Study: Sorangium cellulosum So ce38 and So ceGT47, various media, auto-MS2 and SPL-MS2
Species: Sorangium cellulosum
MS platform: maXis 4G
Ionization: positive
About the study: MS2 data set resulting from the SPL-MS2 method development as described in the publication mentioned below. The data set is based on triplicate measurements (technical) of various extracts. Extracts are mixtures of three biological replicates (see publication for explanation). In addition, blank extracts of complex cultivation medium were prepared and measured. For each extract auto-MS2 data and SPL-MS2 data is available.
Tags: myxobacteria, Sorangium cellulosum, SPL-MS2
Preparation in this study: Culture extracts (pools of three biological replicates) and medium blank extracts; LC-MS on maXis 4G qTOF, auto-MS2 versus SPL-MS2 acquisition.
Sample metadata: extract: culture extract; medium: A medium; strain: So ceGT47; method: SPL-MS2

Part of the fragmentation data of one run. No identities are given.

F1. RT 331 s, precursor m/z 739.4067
227.1755[36], 257.1241[27], 299.1713[61], 341.2184[67], 356.1446[29], 385.1834[26], 412.2544[100], 455.2127[43], 476.7388[31], 525.3369[35]

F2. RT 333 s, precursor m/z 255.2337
171.0802[8], 181.0650[24], 197.0598[4], 199.0755[100], 200.0784[15], 209.0613[6], 210.0673[5], 227.0704[71], 228.0737[10], 237.0551[30]

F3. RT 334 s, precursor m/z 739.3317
227.1758[10], 229.1522[8], 255.0645[100], 256.0694[11], 341.2171[17], 384.2576[8], 412.2551[30], 455.2121[9], 476.7397[9], 525.3367[9]

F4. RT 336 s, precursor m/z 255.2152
171.0804[6], 181.0650[22], 197.0599[4], 199.0759[100], 200.0786[12], 209.0609[6], 227.0705[82], 228.0736[9], 237.0546[32], 238.0583[4]

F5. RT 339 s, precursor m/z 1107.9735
259.0800[10], 295.1029[11], 421.3445[52], 422.3484[21], 439.3561[100], 440.3585[28], 457.3659[44], 458.3689[16], 597.3762[10], 615.3889[10]

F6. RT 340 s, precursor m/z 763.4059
282.1811[34], 316.1649[16], 376.1859[17], 387.2232[100], 388.2262[23], 473.2374[14], 534.2905[26], 544.2739[32], 657.3588[27], 658.3608[13]

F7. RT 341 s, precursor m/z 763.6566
169.0967[11], 282.1807[40], 316.1656[12], 376.1855[17], 387.2232[100], 388.2264[20], 534.2900[25], 544.2750[27], 657.3583[27], 658.3616[13]

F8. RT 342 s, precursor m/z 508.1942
201.1228[9], 217.1333[88], 218.1375[13], 219.1510[6], 245.1286[100], 246.1313[12], 263.1385[28], 360.1911[25], 392.1956[23], 393.2006[7]

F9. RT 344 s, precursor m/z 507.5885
217.1338[61], 218.1367[9], 245.1282[100], 246.1322[16], 263.1394[24], 264.1423[4], 360.1915[19], 361.1944[5], 392.1964[17], 393.1990[7]

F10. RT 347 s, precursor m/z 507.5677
217.1336[79], 218.1371[14], 245.1286[100], 246.1307[19], 263.1385[32], 264.1426[6], 360.1907[22], 361.1932[5], 392.1956[24], 393.1986[8]

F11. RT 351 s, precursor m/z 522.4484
214.0973[100], 283.1229[31], 319.1108[95], 320.1118[22], 328.1442[32], 336.1368[50], 345.1700[98], 346.1734[28], 373.1642[21], 376.1313[27]

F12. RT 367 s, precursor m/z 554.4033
215.1393[48], 221.1283[92], 227.1140[100], 231.1127[42], 243.1329[46], 249.1230[48], 267.1084[34], 356.1545[52], 390.2016[44], 469.2391[38]

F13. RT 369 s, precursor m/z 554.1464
215.1393[32], 221.1287[67], 227.1138[100], 231.1130[46], 243.1338[43], 249.1233[66], 267.1078[34], 338.1450[25], 356.1554[54], 390.2011[35]

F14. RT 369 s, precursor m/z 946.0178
409.3435[14], 421.3449[100], 422.3491[43], 423.3577[14], 439.3556[100], 440.3578[52], 457.3664[32], 458.3669[19], 571.3985[15], 597.3735[16]

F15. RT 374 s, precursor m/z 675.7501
169.0970[9], 229.1180[14], 245.1278[6], 300.1915[100], 301.1949[16], 376.1859[11], 388.1481[6], 447.2594[21], 448.2623[6], 544.2753[6]

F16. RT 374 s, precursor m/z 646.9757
213.1600[15], 219.1491[33], 227.1757[21], 244.1289[39], 247.1441[98], 248.1471[14], 326.2433[13], 360.2275[100], 361.2303[19], 473.3117[42]

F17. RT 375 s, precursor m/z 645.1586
219.1496[27], 227.1760[17], 244.1293[48], 247.1442[97], 248.1470[13], 326.2432[15], 360.2282[100], 361.2299[21], 445.3160[13], 473.3106[36]

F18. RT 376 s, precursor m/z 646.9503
219.1493[25], 227.1751[15], 244.1292[37], 247.1441[80], 248.1479[16], 326.2426[13], 360.2275[100], 361.2306[17], 473.3105[38], 474.3139[12]

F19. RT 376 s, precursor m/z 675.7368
169.0988[9], 203.1390[9], 229.1178[10], 300.1914[100], 301.1939[17], 376.1844[20], 447.2587[27], 448.2604[10], 473.2361[12], 544.2704[7]

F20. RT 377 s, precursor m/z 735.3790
227.1026[67], 279.1331[66], 328.2232[62], 559.7946[34], 560.2976[35], 625.8205[100], 626.3252[62], 680.3792[34], 728.3856[72], 728.8860[44]

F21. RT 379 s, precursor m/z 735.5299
225.1230[52], 279.1335[92], 551.2832[44], 559.2975[40], 559.7972[38], 680.3819[47], 728.3879[100], 728.8869[61], 729.3893[40], 732.3887[49]

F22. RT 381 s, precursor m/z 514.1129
188.0706[67], 199.1805[46], 205.0972[68], 227.1755[81], 256.1292[50], 276.1341[53], 298.2120[100], 327.2011[46], 355.1968[57], 426.2330[41]

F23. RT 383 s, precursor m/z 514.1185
188.0710[63], 199.1810[44], 205.0979[58], 227.1756[69], 256.1286[49], 276.1339[45], 298.2121[100], 327.2026[60], 355.1968[57], 426.2346[36]

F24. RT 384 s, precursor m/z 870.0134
299.1702[38], 341.2172[51], 342.2188[16], 384.2600[20], 412.2540[100], 413.2560[31], 497.3432[22], 518.2341[19], 525.3392[53], 607.2937[20]

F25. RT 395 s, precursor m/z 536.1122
211.1442[37], 226.1183[99], 268.1655[56], 276.1348[43], 277.1187[35], 294.1448[37], 353.2537[30], 374.1702[69], 391.1965[100], 393.2484[47]

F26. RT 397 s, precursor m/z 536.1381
226.1183[64], 268.1642[59], 271.0601[54], 276.1346[28], 277.1184[30], 294.1452[33], 310.2114[31], 374.1704[72], 391.1969[100], 393.2479[35]

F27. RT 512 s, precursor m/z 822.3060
236.1105[61], 293.0973[91], 293.1316[100], 294.1340[26], 380.1635[17], 398.1742[19], 567.2094[28], 585.2219[84], 586.2250[17], 587.2244[13]

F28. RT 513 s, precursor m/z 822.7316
236.1105[50], 293.0980[100], 293.1318[99], 294.1345[17], 311.1087[24], 380.1635[15], 567.2104[48], 568.2125[13], 585.2212[75], 586.2225[26]

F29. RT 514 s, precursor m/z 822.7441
236.1106[55], 293.0979[93], 293.1315[100], 294.1340[16], 311.1091[23], 380.1632[16], 567.2102[42], 568.2133[12], 585.2211[87], 586.2244[25]

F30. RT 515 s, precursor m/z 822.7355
236.1106[49], 293.0975[100], 293.1311[91], 294.1347[17], 311.1074[25], 380.1620[21], 567.2100[56], 568.2124[17], 585.2214[82], 586.2241[28]
